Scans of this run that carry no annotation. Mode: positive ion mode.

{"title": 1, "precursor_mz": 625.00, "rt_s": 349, "data": [[84.9601,10.3],[100.1124,7.0],[114.0916,32.9],[121.0396,11.0],[133.0860,7.4],[139.0507,16.9],[149.0242,7.8],[201.0483,10.3],[207.1041,6.8],[210.1495,6.9],[221.1289,62.3],[222.1289,60.5],[223.1335,13.1],[228.1626,7.7],[235.2177,9.6],[240.1756,21.9],[244.2063,18.7],[252.1751,13.0],[256.2062,6.6],[279.0940,9.3],[303.2074,100.0],[304.2110,19.7],[315.1798,8.5],[442.2468,19.5],[442.7489,8.5],[463.2889,15.6],[477.2673,11.5],[513.1376,20.2],[519.2791,13.8],[575.8931,27.6],[576.3958,19.5],[604.3350,58.9],[604.8369,32.6],[605.3386,12.8],[612.3221,7.0]]}

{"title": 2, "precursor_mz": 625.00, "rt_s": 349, "data": [[84.9605,10.2],[100.1128,7.0],[114.0916,33.5],[121.0392,11.8],[133.0872,11.5],[139.0509,16.8],[149.0241,8.7],[201.0471,10.1],[207.1042,10.5],[210.1481,8.4],[221.1291,62.4],[222.1289,80.1],[223.1329,17.7],[228.1607,6.8],[235.2178,11.8],[240.1756,22.2],[244.2066,20.2],[252.1747,14.9],[256.2065,8.4],[279.0940,9.1],[303.2074,100.0],[304.2104,18.8],[365.1225,8.3],[442.2461,25.8],[442.7484,11.2],[463.2883,14.6],[477.2670,10.5],[507.3139,8.5],[513.1375,29.7],[575.8938,28.4],[576.3954,19.8],[576.8965,7.1],[604.3353,75.0],[604.8373,43.2],[605.3379,15.6],[612.3219,7.8]]}

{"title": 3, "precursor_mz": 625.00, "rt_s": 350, "data": [[84.9601,15.0],[114.0915,47.1],[133.0867,14.1],[139.0505,17.3],[149.0240,12.6],[201.0466,12.9],[207.0652,10.8],[207.1049,11.0],[210.1487,11.6],[221.1287,58.1],[222.1286,95.9],[223.1331,22.3],[229.0482,11.5],[235.2172,16.1],[240.1756,30.0],[244.2063,33.6],[246.2424,13.2],[252.1754,25.1],[256.2067,11.7],[279.0940,11.5],[303.2074,100.0],[304.2111,18.5],[365.1208,15.0],[373.2352,17.4],[442.2461,33.4],[442.7485,15.4],[463.2879,19.7],[477.2659,13.9],[507.3154,12.1],[513.1375,50.8],[514.1417,11.6],[575.8933,37.9],[576.3932,25.3],[604.3355,71.4],[604.8362,41.8],[605.3398,16.5]]}

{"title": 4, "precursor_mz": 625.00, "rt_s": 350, "data": [[84.9602,24.6],[100.1126,15.9],[114.0918,72.3],[133.0877,16.9],[149.0235,22.9],[201.0464,22.8],[207.0667,20.2],[210.1486,20.4],[221.1286,53.8],[222.1284,100.0],[223.1349,25.3],[228.1628,19.8],[229.0481,27.9],[235.2173,29.7],[240.1751,51.4],[244.2062,69.7],[246.2431,43.5],[252.1749,37.8],[256.2065,24.8],[279.0938,21.5],[303.2072,86.1],[304.2095,16.0],[365.1208,23.5],[373.2353,43.3],[435.1270,24.9],[442.2453,35.6],[463.2878,28.1],[477.2661,19.8],[507.3154,22.6],[513.1372,77.3],[514.1407,18.3],[519.2781,20.7],[575.8930,54.8],[576.3934,37.1],[604.3352,57.4],[604.8365,29.7]]}

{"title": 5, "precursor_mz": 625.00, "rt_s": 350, "data": [[84.9604,30.2],[100.1130,22.1],[114.0918,100.0],[149.0242,35.2],[201.0470,29.4],[207.0664,29.3],[210.1490,23.5],[221.1290,35.6],[222.1292,64.0],[228.1619,21.7],[229.0481,47.5],[235.2179,42.0],[238.1602,19.5],[240.1756,73.0],[244.2072,92.3],[246.2433,81.3],[252.1755,49.5],[256.2063,28.4],[265.1079,18.7],[279.0939,29.0],[303.2075,50.0],[365.1223,20.4],[373.2357,61.4],[435.1271,39.3],[442.2456,26.6],[463.2912,34.3],[464.2583,19.4],[477.2668,25.3],[479.1541,20.7],[507.3138,29.4],[513.1380,67.9],[519.2781,34.0],[575.8941,70.6],[576.3958,46.9],[604.3366,30.1]]}

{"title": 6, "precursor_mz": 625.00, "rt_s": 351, "data": [[84.9600,31.4],[100.1127,22.8],[114.0917,100.0],[149.0238,33.0],[196.1701,19.2],[201.0479,29.4],[207.0657,33.2],[210.1478,26.3],[221.0753,27.1],[221.1281,21.2],[222.1284,32.6],[228.1615,21.5],[229.0481,53.5],[234.1286,26.9],[235.2173,42.6],[238.1590,23.4],[240.1754,89.8],[244.2063,76.2],[246.2434,93.3],[252.1754,63.9],[256.2066,30.1],[279.0947,28.4],[303.2072,23.8],[373.2345,43.0],[435.1258,38.3],[463.2893,34.5],[464.2604,40.7],[477.2665,24.0],[479.1542,21.6],[507.3147,37.3],[513.1366,36.9],[519.2771,37.5],[575.8928,61.5],[576.3951,42.5]]}

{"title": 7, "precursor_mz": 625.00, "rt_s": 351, "data": [[84.9604,32.3],[100.1130,21.7],[114.0920,100.0],[149.0240,30.7],[177.0498,16.6],[196.1703,16.3],[201.0475,25.5],[207.0665,26.6],[210.1486,23.3],[221.0755,33.7],[222.1281,17.3],[228.1616,21.6],[229.0482,37.1],[234.1283,45.2],[235.2177,37.8],[238.1600,20.4],[240.1754,76.6],[244.2067,49.8],[246.2439,55.1],[252.1755,64.5],[256.2065,28.1],[272.0926,17.7],[279.0949,26.1],[363.1423,21.2],[373.2356,21.9],[435.1255,24.9],[463.2904,24.0],[464.2609,45.7],[464.7611,16.9],[477.2688,18.8],[479.1573,16.7],[507.3149,33.8],[519.2800,30.1],[575.8936,55.9],[576.3937,34.9]]}

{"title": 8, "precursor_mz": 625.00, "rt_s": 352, "data": [[84.9601,31.2],[98.9851,17.5],[100.1125,22.6],[114.0919,100.0],[149.0237,37.7],[177.0490,17.6],[196.1703,19.7],[201.0467,31.2],[202.0203,19.0],[207.0656,27.1],[210.1477,24.5],[221.0753,34.8],[228.1620,22.2],[229.0479,28.3],[234.1282,64.2],[235.2175,39.9],[238.1598,25.6],[240.1752,69.7],[244.2066,46.4],[246.2431,32.2],[252.1751,77.5],[256.2068,31.4],[265.1072,19.1],[272.0915,24.6],[279.0947,30.0],[363.1419,30.4],[435.1281,19.0],[463.2898,21.1],[464.2593,40.3],[464.7627,17.5],[477.2666,21.9],[507.3145,43.3],[519.2764,23.3],[575.8925,49.1],[576.3943,32.8],[610.4510,17.3]]}

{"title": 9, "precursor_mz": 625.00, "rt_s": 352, "data": [[84.9600,32.6],[90.9678,20.1],[100.1128,20.4],[114.0917,100.0],[149.0241,40.3],[177.0514,18.3],[196.1701,18.5],[197.0829,21.8],[201.0470,23.4],[202.0209,23.9],[207.0669,28.3],[210.1474,26.0],[221.0757,26.0],[228.1612,19.6],[229.0480,19.6],[234.1279,54.4],[235.2177,38.8],[238.1602,28.3],[240.1756,67.2],[244.2067,41.0],[252.1756,80.2],[256.2071,32.2],[265.1082,17.6],[272.0927,21.5],[279.0947,29.5],[363.1430,38.2],[463.2903,20.7],[464.2609,24.6],[479.1553,18.3],[507.3147,44.4],[519.2787,21.3],[521.2935,18.0],[575.8934,45.1],[576.3951,31.9],[610.4544,18.2],[621.4445,19.0]]}

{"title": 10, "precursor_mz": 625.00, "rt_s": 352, "data": [[84.9602,27.4],[90.9677,76.0],[100.1134,18.8],[114.0914,100.0],[117.0577,31.7],[145.0533,34.2],[149.0239,51.6],[160.0220,35.8],[160.0758,18.1],[178.0330,49.7],[196.1708,17.3],[201.0473,22.2],[202.0204,21.6],[203.0283,34.8],[207.0657,27.4],[210.1478,25.8],[222.1288,18.8],[228.1598,18.6],[234.1287,33.0],[235.2176,34.8],[238.1593,27.8],[240.1757,76.8],[241.1794,17.3],[244.2065,38.8],[252.1752,75.9],[256.2061,28.6],[265.1086,19.0],[279.0943,28.2],[341.2460,17.5],[363.1415,43.4],[477.2651,17.8],[507.3138,43.5],[519.2789,20.0],[521.2932,19.7],[575.8913,40.6],[576.3946,29.4]]}

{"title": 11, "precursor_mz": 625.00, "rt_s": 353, "data": [[84.9601,14.7],[90.9675,100.0],[100.1125,10.2],[114.0917,48.8],[116.0500,22.3],[117.0578,32.5],[133.0866,9.8],[145.0525,34.7],[147.0674,9.6],[149.0241,27.9],[160.0219,49.1],[160.0691,12.9],[178.0324,64.5],[201.0474,12.7],[202.0208,8.7],[203.0276,45.7],[207.0659,13.6],[210.1487,13.6],[222.1289,10.8],[228.1603,9.1],[234.1273,8.7],[235.2172,17.0],[238.1592,11.2],[240.1753,48.9],[241.1783,11.3],[244.2063,18.8],[252.1750,36.2],[256.2066,16.4],[279.0943,13.6],[363.1415,22.4],[403.1001,8.9],[507.3143,21.6],[519.2780,11.4],[575.8928,17.7],[576.3948,12.8],[621.4434,9.6]]}

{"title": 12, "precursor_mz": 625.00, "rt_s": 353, "data": [[84.9603,7.2],[89.0392,7.9],[90.9676,100.0],[92.9633,8.4],[100.1129,5.8],[114.0916,25.5],[116.0499,19.3],[117.0575,27.1],[133.0114,7.6],[141.0458,8.0],[145.0526,29.6],[146.0587,5.9],[147.0682,8.0],[149.0243,15.5],[150.0358,6.3],[160.0219,50.5],[160.0650,8.3],[178.0328,67.9],[179.0359,7.9],[201.0477,7.1],[203.0279,45.7],[207.0665,7.6],[222.1290,6.5],[235.2174,7.8],[240.1752,30.0],[244.2065,9.9],[252.1750,17.1],[256.2068,7.6],[279.0943,7.0],[363.1430,12.8],[403.1009,6.0],[464.2599,7.3],[507.3151,11.7],[519.2781,7.0],[575.8918,8.1],[576.3952,5.8]]}

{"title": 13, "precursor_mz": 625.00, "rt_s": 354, "data": [[84.9602,5.5],[89.0395,8.5],[90.9674,100.0],[92.9633,8.8],[114.0916,17.4],[116.0498,20.2],[117.0577,27.9],[133.0113,7.4],[141.0450,8.3],[145.0526,29.0],[146.0588,5.6],[147.0683,6.8],[148.0219,4.8],[149.0249,10.0],[150.0364,6.1],[160.0219,50.4],[160.0636,7.4],[161.0253,5.1],[178.0327,70.2],[179.0359,7.6],[201.0473,5.9],[203.0280,46.5],[204.0306,5.5],[207.0658,5.4],[240.1750,21.0],[244.2064,7.2],[251.0313,4.9],[252.1751,11.2],[256.2060,5.6],[279.0942,5.5],[363.1424,6.3],[464.2591,9.3],[507.3142,8.1],[519.2786,5.1],[563.3043,5.2],[575.8914,5.0]]}

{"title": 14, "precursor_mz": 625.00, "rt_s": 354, "data": [[84.9603,5.6],[89.0391,8.2],[90.9675,100.0],[92.9632,7.5],[114.0917,16.8],[116.0499,19.0],[117.0577,26.3],[133.0111,7.1],[141.0450,7.3],[145.0529,27.3],[146.0582,5.7],[147.0676,5.1],[148.0224,5.4],[149.0249,8.6],[150.0370,5.5],[160.0217,49.4],[160.0635,7.3],[161.0251,4.9],[176.0185,4.9],[178.0325,69.5],[179.0352,7.1],[203.0279,45.1],[204.0315,5.2],[207.0663,5.3],[240.1754,17.5],[244.2061,7.6],[251.0314,5.0],[252.1747,9.5],[256.2064,5.7],[279.0941,4.9],[403.1004,5.1],[464.2588,13.0],[464.7603,5.5],[507.3139,6.8],[563.3040,11.5],[575.8938,5.1]]}

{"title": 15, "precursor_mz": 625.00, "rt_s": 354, "data": [[84.9598,6.7],[89.0389,7.1],[90.9674,100.0],[92.9631,8.3],[100.1127,5.2],[114.0918,22.8],[116.0498,19.5],[117.0576,28.1],[133.0114,7.3],[141.0453,7.6],[145.0524,26.7],[149.0246,12.5],[150.0367,6.0],[160.0220,50.9],[160.0649,8.5],[178.0326,69.9],[179.0362,7.3],[201.0476,6.5],[203.0279,45.7],[207.0665,7.6],[210.1476,6.3],[228.1639,6.6],[229.0480,5.6],[240.1753,18.5],[244.2063,10.3],[252.1754,11.2],[256.2069,7.8],[279.0949,7.1],[403.0998,8.3],[464.2591,19.7],[464.7607,8.4],[507.3144,8.4],[521.2942,5.6],[563.3043,24.1],[564.3074,5.8],[575.8936,6.8]]}

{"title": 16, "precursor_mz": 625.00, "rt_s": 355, "data": [[84.9598,12.5],[90.9675,100.0],[100.1124,9.6],[114.0918,42.7],[116.0496,18.5],[117.0575,26.5],[133.0114,7.6],[145.0527,28.4],[149.0242,24.6],[160.0219,52.0],[178.0325,70.6],[196.1710,8.6],[201.0477,12.5],[203.0279,47.3],[207.0658,17.7],[210.1503,11.0],[228.1614,8.9],[229.0476,12.9],[240.1753,28.5],[244.2063,20.0],[252.1752,20.7],[254.1906,8.5],[256.2061,14.3],[279.0928,12.1],[397.1244,7.9],[403.1002,21.1],[464.2588,32.9],[464.7612,14.1],[507.3154,15.5],[521.2946,9.3],[557.1635,21.2],[563.3043,42.4],[564.3061,10.9],[575.8940,10.0],[576.3929,7.5],[605.4269,7.9]]}

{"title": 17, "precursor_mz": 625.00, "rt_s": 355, "data": [[84.9600,25.0],[90.9674,91.8],[100.1124,22.8],[114.0919,98.4],[117.0584,28.7],[145.0529,24.5],[149.0241,64.3],[160.0224,40.3],[178.0334,64.2],[196.1707,19.0],[201.0474,20.9],[203.0285,42.6],[207.0659,39.3],[210.1481,26.2],[228.1666,31.2],[229.0480,34.2],[240.1758,55.8],[244.2063,42.9],[252.1754,52.2],[254.1910,21.5],[256.2064,29.7],[279.0950,27.2],[397.1263,18.8],[403.1008,54.4],[464.2594,44.2],[464.7609,19.7],[507.3142,32.3],[521.2928,18.1],[557.1639,100.0],[558.1680,24.6],[563.3041,60.0],[575.8929,25.0],[576.3929,18.2],[605.4251,17.6],[623.2009,16.5]]}

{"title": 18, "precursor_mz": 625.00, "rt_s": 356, "data": [[84.9599,20.3],[90.9673,17.0],[100.1130,15.1],[112.1127,10.3],[114.0918,61.1],[149.0242,43.3],[178.0338,14.5],[196.1704,13.4],[201.0471,15.5],[207.0659,28.2],[210.1491,16.0],[225.1058,11.0],[228.1608,13.9],[229.0481,24.4],[238.1589,10.6],[240.1753,37.3],[244.2063,29.1],[252.1756,36.2],[254.1902,13.9],[256.2061,22.1],[279.0941,16.3],[341.2449,10.0],[363.1418,10.3],[403.1002,36.3],[464.2590,16.9],[486.2724,18.5],[507.3148,20.9],[519.8433,11.3],[521.2939,12.4],[557.1637,100.0],[558.1671,26.6],[563.3040,17.4],[575.8928,15.0],[576.3929,14.2],[605.4271,10.0],[623.2003,13.5]]}

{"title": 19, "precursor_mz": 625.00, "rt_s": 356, "data": [[84.9601,13.3],[100.1130,9.9],[112.1122,7.9],[114.0919,45.8],[149.0238,29.9],[196.1701,7.6],[201.0474,11.8],[207.0667,19.0],[210.1484,12.5],[225.1074,8.6],[228.1595,9.2],[229.0478,12.4],[238.1597,8.3],[240.1754,30.4],[244.2062,20.7],[252.1755,26.5],[254.1904,10.2],[256.2058,19.0],[268.2117,7.5],[279.0933,11.8],[317.1833,8.8],[325.1948,8.0],[341.2454,7.8],[363.1420,10.2],[389.2510,7.6],[403.1005,19.1],[486.2729,15.6],[507.3149,13.9],[519.2806,8.9],[519.8434,10.0],[521.2927,9.6],[557.1634,100.0],[558.1676,26.6],[575.8917,13.3],[576.3943,9.3],[623.1999,7.7]]}

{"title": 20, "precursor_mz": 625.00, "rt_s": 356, "data": [[84.9604,9.9],[100.1127,7.3],[112.1125,5.8],[114.0916,31.4],[133.0873,5.2],[149.0234,16.0],[196.1706,5.9],[201.0474,9.2],[207.0658,10.2],[210.1463,7.0],[228.1599,5.4],[229.0479,5.9],[238.1595,5.7],[240.1752,21.2],[244.2059,13.3],[252.1752,18.2],[254.1906,8.1],[256.2071,14.1],[268.2119,5.3],[279.0931,9.2],[317.1832,7.3],[341.2444,6.0],[363.1433,6.9],[383.0613,8.4],[389.2520,6.5],[403.0999,9.1],[486.2709,9.4],[507.3151,9.7],[519.2776,8.1],[519.8438,7.0],[521.2922,6.3],[551.3428,5.8],[557.1634,100.0],[558.1670,25.7],[575.8943,8.3],[576.3917,7.5]]}

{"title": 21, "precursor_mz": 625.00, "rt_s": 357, "data": [[84.9601,7.3],[100.1128,5.1],[114.0918,23.4],[133.0870,4.7],[149.0237,10.3],[196.1702,4.4],[201.0469,5.4],[207.0659,6.5],[210.1490,5.9],[228.1614,5.5],[229.0483,4.2],[240.1750,15.3],[244.2066,9.4],[252.1750,14.0],[254.1906,8.8],[256.2060,10.1],[268.2118,4.4],[279.0941,6.3],[317.1839,4.8],[341.2443,4.2],[363.1420,4.2],[383.0616,7.1],[389.2515,6.7],[403.1008,6.3],[507.3152,7.2],[519.2771,6.6],[519.8441,5.2],[521.2936,4.5],[551.3396,4.5],[557.1631,100.0],[558.1666,25.6],[559.1690,5.6],[575.8911,5.1],[576.3885,5.2]]}

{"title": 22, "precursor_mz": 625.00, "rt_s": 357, "data": [[84.9598,7.1],[100.1128,4.9],[114.0915,21.8],[133.0867,4.4],[149.0234,10.3],[196.1701,4.2],[201.0467,6.7],[207.0659,6.8],[210.1480,6.5],[228.1608,5.3],[229.0477,4.3],[240.1757,14.5],[244.2060,9.7],[252.1746,12.6],[254.1909,14.9],[256.2058,10.3],[279.0936,7.2],[341.2423,4.7],[363.1416,4.0],[383.0625,4.3],[389.2516,8.9],[403.1003,6.2],[425.2162,4.1],[475.2508,4.3],[507.3133,6.2],[513.1375,4.4],[519.2809,5.2],[519.8429,5.6],[520.3457,4.1],[551.3405,5.0],[557.1633,100.0],[558.1664,26.1],[559.1690,5.2],[575.8900,4.3],[576.3890,5.6]]}

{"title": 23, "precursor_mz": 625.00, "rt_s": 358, "data": [[84.9602,11.8],[100.1126,7.2],[114.0919,35.0],[149.0237,17.1],[196.1700,6.4],[201.0477,8.7],[207.0656,11.5],[210.1477,9.3],[228.1622,7.8],[229.0485,9.2],[240.1752,20.7],[244.2061,15.1],[252.1756,20.3],[254.1908,36.1],[255.1941,6.9],[256.2063,16.8],[258.2221,6.7],[268.2118,6.4],[279.0934,9.2],[341.2430,5.9],[389.2510,19.2],[403.1002,13.2],[475.2506,5.8],[507.3153,9.7],[513.1356,8.9],[519.8423,8.2],[520.3453,5.5],[551.3395,8.1],[557.1633,100.0],[558.1661,25.1],[563.3041,5.5],[575.8922,6.0],[576.3878,8.9]]}

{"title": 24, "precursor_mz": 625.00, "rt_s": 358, "data": [[84.9602,24.3],[100.1123,13.3],[114.0916,69.2],[149.0235,32.6],[196.1700,12.7],[201.0471,19.0],[207.0654,26.2],[210.1489,15.6],[228.1607,15.2],[229.0482,19.4],[240.1756,43.3],[244.2058,35.5],[252.1755,43.7],[254.1910,84.2],[255.1953,15.3],[256.2060,39.8],[258.2206,19.1],[268.2123,11.9],[279.0943,19.3],[341.2463,12.4],[389.2510,41.4],[403.1006,31.7],[486.2715,21.0],[507.3140,17.4],[513.1370,32.3],[519.8431,16.4],[520.3471,10.9],[551.3389,18.1],[557.1628,100.0],[558.1667,27.1],[563.3017,20.3],[576.3861,19.1],[576.8873,11.3],[582.9029,10.6]]}

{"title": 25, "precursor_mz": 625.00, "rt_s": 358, "data": [[84.9601,30.7],[100.1123,23.5],[114.0918,100.0],[149.0237,53.8],[152.1079,16.7],[196.1704,18.7],[201.0473,27.3],[207.0655,38.3],[210.1479,26.3],[228.1631,28.9],[229.0480,31.4],[236.1420,16.3],[240.1748,59.6],[244.2064,59.8],[252.1749,68.0],[254.1903,91.8],[255.1945,20.7],[256.2058,53.1],[258.2216,28.6],[268.2108,17.6],[279.0939,27.8],[341.2448,20.2],[366.2253,30.2],[389.2510,64.2],[403.1006,47.2],[486.2720,52.9],[486.7744,22.7],[507.3140,22.9],[513.1367,59.0],[519.8419,19.8],[551.3394,25.9],[557.1628,47.3],[563.3047,33.5],[576.3864,33.7],[576.8851,16.1],[582.9033,19.2]]}

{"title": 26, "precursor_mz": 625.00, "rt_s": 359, "data": [[84.9599,30.6],[100.1126,23.2],[114.0917,100.0],[149.0237,38.7],[152.1073,25.0],[196.1705,16.6],[201.0472,27.3],[207.0661,31.1],[210.1483,26.7],[228.1626,25.0],[229.0488,22.4],[236.1434,17.4],[240.1755,61.1],[244.2060,48.1],[252.1760,79.9],[253.1789,15.4],[254.1909,72.6],[256.2066,54.1],[258.2220,22.6],[268.2124,18.2],[279.0941,25.2],[341.2449,17.9],[366.2256,53.2],[389.2518,96.6],[390.2557,16.8],[403.0999,30.1],[486.2720,79.8],[486.7732,33.0],[507.3138,22.0],[513.1380,50.6],[519.8435,19.1],[551.3417,29.6],[563.3058,30.9],[576.3867,39.4],[576.8857,23.8],[582.9042,20.7]]}

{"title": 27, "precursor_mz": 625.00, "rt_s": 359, "data": [[84.9601,21.2],[100.1131,17.2],[114.0919,74.1],[149.0236,16.0],[152.1076,21.2],[196.1700,14.4],[201.0470,19.2],[207.0663,16.5],[210.1476,16.1],[228.1614,17.2],[236.1433,15.8],[240.1755,39.4],[244.2063,33.1],[252.1762,64.6],[253.1797,13.3],[254.1911,38.8],[256.2065,37.6],[258.2216,11.7],[268.2114,13.6],[279.0948,21.3],[341.2429,12.9],[366.2254,42.0],[389.2510,100.0],[390.2544,17.5],[403.1019,12.8],[486.2724,62.9],[486.7739,30.1],[507.3147,13.6],[513.1375,17.6],[519.8426,13.9],[551.3411,22.7],[563.3026,16.0],[576.3853,30.3],[576.8884,21.7],[582.9030,18.0]]}

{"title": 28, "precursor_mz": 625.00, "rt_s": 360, "data": [[84.9598,15.9],[100.1125,12.7],[114.0917,56.0],[149.0235,9.3],[152.1073,11.2],[196.1700,9.1],[201.0470,12.5],[210.1472,17.2],[228.1619,12.5],[236.1437,12.8],[240.1752,23.3],[244.2066,22.5],[252.1756,55.0],[253.1782,10.2],[254.1908,27.6],[256.2059,28.4],[266.1919,9.8],[268.2119,10.1],[279.0940,15.5],[341.2452,9.1],[366.2251,22.8],[389.2510,100.0],[390.2546,19.7],[486.2720,42.1],[486.7746,20.1],[519.2788,12.1],[519.8428,9.1],[551.3423,16.8],[563.3035,9.1],[576.3857,29.9],[576.8872,17.2],[582.9050,13.6],[607.3291,14.2]]}

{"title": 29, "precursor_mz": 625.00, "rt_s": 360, "data": [[84.9600,13.9],[100.1121,10.1],[114.0916,42.3],[201.0475,13.0],[210.1485,11.3],[212.2008,8.1],[228.1639,13.0],[236.1436,13.5],[238.1586,8.9],[240.1745,16.7],[244.2067,19.8],[252.1754,51.5],[253.1793,9.6],[254.1905,25.6],[256.2062,25.5],[268.2113,8.9],[279.0939,13.3],[366.2252,10.1],[389.2511,100.0],[390.2541,17.5],[441.2093,10.1],[479.1897,8.5],[486.2723,20.4],[486.7743,8.1],[519.2789,12.3],[519.8438,7.8],[551.3405,12.8],[563.3040,11.7],[576.3848,27.3],[576.8855,16.9],[582.9044,12.6],[583.4045,8.7],[607.3304,30.0],[608.3333,7.8]]}

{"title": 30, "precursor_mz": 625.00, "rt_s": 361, "data": [[84.9599,12.1],[100.1120,8.4],[114.0918,39.6],[133.0856,7.4],[149.0243,7.5],[196.1705,7.5],[201.0471,10.0],[210.1492,9.2],[228.1633,11.1],[236.1438,10.9],[238.1600,10.7],[240.1750,13.3],[244.2061,17.9],[252.1753,41.6],[253.1787,8.3],[254.1907,21.9],[256.2066,22.2],[268.2120,7.8],[279.0938,10.5],[291.1576,11.9],[389.2515,100.0],[390.2546,18.2],[441.2105,12.9],[479.1896,13.2],[486.2730,9.6],[508.2847,8.8],[519.2784,10.3],[551.3414,12.8],[563.3038,16.2],[576.3845,27.1],[576.8868,15.5],[582.9021,10.4],[607.3302,43.2],[608.3337,9.5]]}

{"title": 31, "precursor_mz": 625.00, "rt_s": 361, "data": [[84.9601,9.7],[100.1124,6.8],[112.1122,5.4],[114.0918,29.9],[133.0879,6.5],[196.1698,5.6],[201.0473,8.3],[210.1494,8.9],[236.1437,6.5],[238.1598,9.8],[240.1753,11.3],[244.2062,16.1],[252.1752,30.4],[254.1908,16.4],[256.2057,15.8],[259.2175,6.5],[268.2125,7.5],[279.0941,8.4],[291.1572,13.4],[341.2454,5.5],[389.2515,100.0],[390.2542,18.6],[441.2106,12.4],[479.1912,14.0],[508.2855,6.8],[519.2791,6.3],[551.3416,9.1],[563.3038,15.0],[576.3854,22.3],[576.8870,12.9],[577.3885,6.1],[582.9039,8.2],[607.3299,33.3],[608.3350,8.6]]}

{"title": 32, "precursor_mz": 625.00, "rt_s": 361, "data": [[84.9599,8.5],[100.1121,5.3],[112.1124,5.3],[114.0918,25.7],[196.1704,5.6],[201.0471,7.1],[210.1489,7.5],[228.1617,6.5],[238.1593,5.5],[240.1758,10.8],[244.2059,14.7],[252.1750,20.7],[254.1915,10.4],[256.2070,13.6],[259.2191,4.9],[266.1889,4.9],[268.2110,6.0],[279.0946,7.0],[291.1574,16.2],[341.2447,4.8],[389.2513,100.0],[390.2552,18.6],[441.2092,9.9],[479.1903,12.3],[551.3395,7.1],[563.3049,11.4],[576.3849,18.5],[576.8867,11.4],[577.3881,4.4],[582.9029,6.7],[583.4044,4.6],[601.1897,18.6],[602.1921,4.7],[607.3306,17.4],[608.3343,4.9]]}

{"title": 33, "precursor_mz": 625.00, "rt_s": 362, "data": [[84.9602,8.0],[100.1126,5.6],[112.1121,5.1],[114.0918,23.7],[149.0243,4.8],[158.1546,6.8],[196.1705,4.7],[201.0481,7.1],[210.1480,6.3],[228.1634,6.4],[238.1598,4.1],[240.1759,10.5],[244.2067,12.6],[252.1756,16.3],[254.1906,8.8],[256.2066,11.7],[266.1886,5.3],[268.2090,4.9],[279.0946,5.8],[291.1572,16.2],[389.2516,100.0],[390.2552,17.3],[441.2102,7.8],[479.1902,8.2],[551.3401,5.9],[563.3052,6.6],[576.3848,15.5],[576.8877,10.2],[582.9012,4.8],[601.1900,56.4],[602.1937,16.2],[607.3313,6.5]]}

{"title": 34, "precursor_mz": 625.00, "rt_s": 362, "data": [[84.9601,5.9],[100.1128,4.6],[112.1130,4.7],[114.0916,18.9],[149.0237,4.4],[158.1543,14.1],[201.0475,6.0],[210.1491,5.3],[228.1631,5.2],[240.1748,8.0],[244.2065,9.6],[252.1752,12.1],[254.1907,6.7],[256.2066,10.6],[266.1814,8.5],[268.2099,4.2],[279.0929,6.1],[291.1573,12.4],[389.2512,84.2],[390.2548,15.7],[479.1897,5.1],[551.3423,5.3],[563.3047,5.0],[576.3856,11.8],[576.8866,7.1],[582.9022,4.2],[601.1894,100.0],[602.1933,28.3],[603.1952,6.8]]}

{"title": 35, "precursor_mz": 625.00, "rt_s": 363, "data": [[114.0917,12.5],[158.1544,12.3],[240.1754,4.8],[244.2067,5.5],[252.1751,6.7],[254.1905,4.2],[256.2062,6.5],[266.1789,7.2],[291.1572,5.5],[389.2513,53.6],[390.2547,10.3],[563.3044,4.2],[576.3860,6.8],[576.8865,4.5],[601.1895,100.0],[602.1931,29.3],[603.1961,6.5]]}

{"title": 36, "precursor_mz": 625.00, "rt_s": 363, "data": [[114.0915,8.2],[158.1542,8.5],[222.1282,4.1],[252.1749,4.2],[256.2064,5.1],[389.2516,43.5],[390.2551,8.4],[601.1898,100.0],[602.1935,29.0],[603.1959,6.8]]}

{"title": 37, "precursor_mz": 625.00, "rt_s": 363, "data": [[114.0916,5.8],[222.1279,5.1],[389.2512,31.9],[390.2542,5.7],[508.2847,4.3],[601.1893,100.0],[602.1931,29.4],[603.1956,6.6]]}

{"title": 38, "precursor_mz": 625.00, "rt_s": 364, "data": [[114.0919,4.6],[222.1284,6.2],[254.1913,5.5],[389.2515,25.5],[390.2548,4.7],[508.2854,4.6],[601.1900,100.0],[602.1938,29.7],[603.1965,6.5]]}

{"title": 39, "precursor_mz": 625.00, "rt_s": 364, "data": [[114.0918,6.2],[222.1279,8.6],[254.1909,8.0],[389.2513,26.5],[390.2548,4.6],[508.2849,4.8],[601.1895,100.0],[602.1933,28.5],[603.1956,6.6]]}

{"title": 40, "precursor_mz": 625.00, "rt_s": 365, "data": [[114.0917,10.9],[222.1282,14.7],[236.1436,6.8],[240.1751,4.2],[252.1759,6.4],[254.1909,13.4],[256.2057,6.4],[389.2511,40.5],[390.2545,7.5],[479.1908,4.6],[508.2844,5.8],[576.3867,4.6],[601.1895,100.0],[602.1933,28.9],[603.1951,6.2]]}

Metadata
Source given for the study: cover crops
Setting: hydroponic
Method: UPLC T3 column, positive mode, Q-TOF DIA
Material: root exudate
Study: CoverCrop RootExudates LCMS/MS DIA
Keywords: cover crops, root exudates
